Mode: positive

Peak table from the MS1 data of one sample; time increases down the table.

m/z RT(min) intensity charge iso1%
111.520 9.83 1.4e1 - -
126.968 9.83 5.1e0 - -
101.011 9.83 5.1e0 - -
303.895 9.85 1.2e1 - -
242.896 9.85 6.1e0 - -
169.988 9.86 1.1e1 - -
303.908 9.86 7.1e0 - -
182.986 9.87 3.3e1 - -
102.097 9.87 1.3e1 - -
110.517 9.88 5.1e0 - -
184.994 9.89 1.7e1 - -
112.963 9.90 8.1e0 - -
125.977 9.90 5.1e0 - -
142.970 9.91 9.2e0 - -
146.979 9.91 5.1e0 - -
137.985 9.92 6.1e0 - -
130.973 9.93 3.4e1 - -
416.242 9.93 6.1e0 - -
446.263 9.94 2.0e1 - -
114.020 9.94 6.1e0 - -
115.970 9.94 2.1e1 - -
139.994 9.95 2.6e1 - -
111.524 9.95 1.8e1 - -
201.012 9.97 2.7e1 - -
102.126 9.97 5.1e0 - -
101.512 9.98 5.1e0 - -
112.965 9.99 1.5e1 - -
107.071 9.99 5.1e0 - -
415.226 10.00 2.6e1 - -
184.987 10.00 1.9e1 - -
183.082 10.00 1.9e1 - -
114.979 10.00 9.1e0 - -
149.957 10.00 7.1e0 - -
142.998 10.01 5.1e0 - -
111.988 10.02 1.7e1 - -
114.977 10.05 8.1e0 - -
415.215 10.06 1.8e1 - -
155.005 10.07 3.2e1 - -
101.512 10.07 7.1e0 - -
144.985 10.07 7.1e0 - -
502.292 10.07 6.1e0 - -
139.990 10.08 2.9e1 - -
184.993 10.08 2.6e1 - -
127.978 10.08 6.9e0 - -
125.972 10.08 5.1e0 - -
101.069 10.09 6.1e0 - -
143.961 10.10 1.7e1 - -
130.969 10.11 2.6e1 - -
113.022 10.11 1.2e1 - -
113.018 10.12 1.1e1 - -
135.124 10.13 8.1e0 - -
112.962 10.14 9.1e0 - -
115.965 10.15 1.8e1 - -
185.986 10.15 1.4e1 - -
346.304 10.16 2.5e1 - -
659.378 10.18 2.8e1 - -
346.296 10.18 2.4e1 - -
354.282 10.18 1.7e1 - -
368.162 10.18 9.1e0 - -
139.991 10.19 3.1e1 - -
158.007 10.19 1.2e1 - -
137.962 10.19 6.1e0 - -
497.324 10.20 3.1e1 - -
184.993 10.20 2.1e1 - -
111.522 10.20 1.5e1 - -
102.013 10.20 5.1e0 - -
111.986 10.21 1.7e1 - -
126.961 10.21 5.1e0 - -
112.965 10.22 9.1e0 - -
142.967 10.22 1.0e1 - -
730.295 10.23 2.6e1 - -
700.365 10.23 1.0e1 - -
101.013 10.23 7.6e0 - -
115.970 10.24 2.0e1 - -
159.978 10.24 9.1e0 - -
143.004 10.24 6.7e0 - -
155.003 10.27 2.8e1 - -
368.151 10.27 9.1e0 - -
117.964 10.27 8.1e0 - -
110.022 10.27 3.4e1 - -
165.990 10.27 1.0e1 - -
111.525 10.28 2.0e1 - -
201.017 10.28 2.0e1 - -
112.963 10.29 1.0e1 - -
677.379 10.29 9.5e0 - -
143.967 10.30 1.9e1 - -
695.404 10.31 9.1e0 - -
100.017 10.31 8.9e0 - -
145.932 10.32 7.1e0 - -
519.334 10.34 4.0e1 - -
353.272 10.34 3.4e1 - -
476.281 10.34 3.0e1 - -
100.014 10.34 9.1e0 - -
155.007 10.35 2.4e1 - -
117.967 10.35 1.0e1 - -
477.291 10.35 8.1e0 - -
114.020 10.35 5.1e0 - -
101.074 10.36 9.8e0 - -
102.094 10.37 1.9e1 - -
102.014 10.38 5.4e0 - -
182.989 10.38 3.7e1 - -
111.522 10.38 2.1e1 - -
165.996 10.38 8.1e0 - -
154.999 10.39 3.9e1 - -
143.966 10.39 1.8e1 - -
185.994 10.39 1.3e1 - -
158.009 10.39 1.1e1 - -
128.960 10.42 2.8e1 - -
346.311 10.43 1.6e1 - -
101.073 10.43 8.1e0 - -
660.369 10.43 7.1e0 - -
100.019 10.43 6.1e0 - -
153.131 10.43 5.1e0 - -
100.960 10.44 5.1e0 - -
111.985 10.44 1.7e1 - -
519.326 10.45 3.3e1 - -
497.320 10.46 2.4e1 - -
112.519 10.46 1.8e1 - -
130.970 10.47 3.1e1 - -
115.969 10.47 2.0e1 - -
111.986 10.48 1.8e1 - -
366.152 10.48 1.5e1 - -
112.965 10.48 1.2e1 - -
733.310 10.48 1.0e1 - -
367.153 10.49 4.1e1 1 32
184.991 10.49 2.5e1 - -
261.232 10.49 2.7e1 - -
335.269 10.49 2.6e1 - -
704.356 10.49 7.1e0 - -
110.023 10.50 3.2e1 - -
732.323 10.50 1.0e1 - -
358.156 10.50 7.0e0 - -
130.973 10.51 3.0e1 - -
111.523 10.51 2.0e1 - -
366.665 10.51 5.1e0 - -
184.989 10.53 2.0e1 - -
468.315 10.53 9.1e0 - -
452.245 10.55 6.1e0 - -
169.978 10.55 1.0e1 - -
100.013 10.56 1.4e1 - -
159.971 10.56 1.0e1 - -
158.008 10.56 7.1e0 - -
102.128 10.56 6.1e0 - -
110.021 10.57 3.1e1 - -
102.094 10.57 1.5e1 - -
112.520 10.58 1.6e1 - -
117.962 10.58 1.2e1 - -
125.967 10.58 5.1e0 - -
112.961 10.59 1.5e1 - -
117.966 10.60 7.1e0 - -
100.511 10.61 2.9e1 - -
201.016 10.61 2.4e1 - -
156.994 10.61 9.1e0 - -
201.013 10.62 2.8e1 - -
115.969 10.62 2.3e1 - -
695.421 10.62 1.0e1 - -
114.975 10.62 7.8e0 - -
101.010 10.62 6.1e0 - -
171.991 10.62 5.1e0 - -
112.964 10.63 1.0e1 - -
284.908 10.64 5.1e0 - -
182.989 10.65 2.8e1 - -
139.993 10.66 3.6e1 - -
241.892 10.66 1.6e1 - -
141.000 10.66 1.4e1 - -
695.409 10.67 1.2e1 - -
165.986 10.68 8.1e0 - -
158.005 10.69 7.5e0 - -
497.324 10.69 7.5e0 - -
110.523 10.69 7.1e0 - -
186.970 10.71 4.2e1 - -
111.525 10.71 2.4e1 - -
144.991 10.71 9.1e0 - -
102.136 10.71 7.1e0 - -
156.971 10.71 5.1e0 - -
111.987 10.71 1.5e1 - -
112.523 10.72 1.0e1 - -
101.510 10.73 5.1e0 - -
100.017 10.74 1.0e1 - -
155.000 10.76 2.2e1 - -
140.992 10.76 1.2e1 - -
694.415 10.76 2.3e1 - -
130.970 10.77 1.9e1 - -
695.403 10.77 1.3e1 - -
159.974 10.77 1.3e1 - -
113.019 10.78 1.7e1 - -
101.012 10.78 6.0e0 - -
126.964 10.78 5.1e0 - -
139.024 10.79 5.1e0 - -
139.991 10.80 3.0e1 - -
115.968 10.81 2.9e1 - -
110.022 10.82 3.4e1 - -
201.013 10.82 2.4e1 - -
117.964 10.82 8.1e0 - -
477.286 10.83 1.7e1 - -
185.991 10.85 1.5e1 - -
169.982 10.85 9.1e0 - -
176.979 10.85 5.1e0 - -
519.337 10.86 4.6e1 - -
155.002 10.86 2.8e1 - -
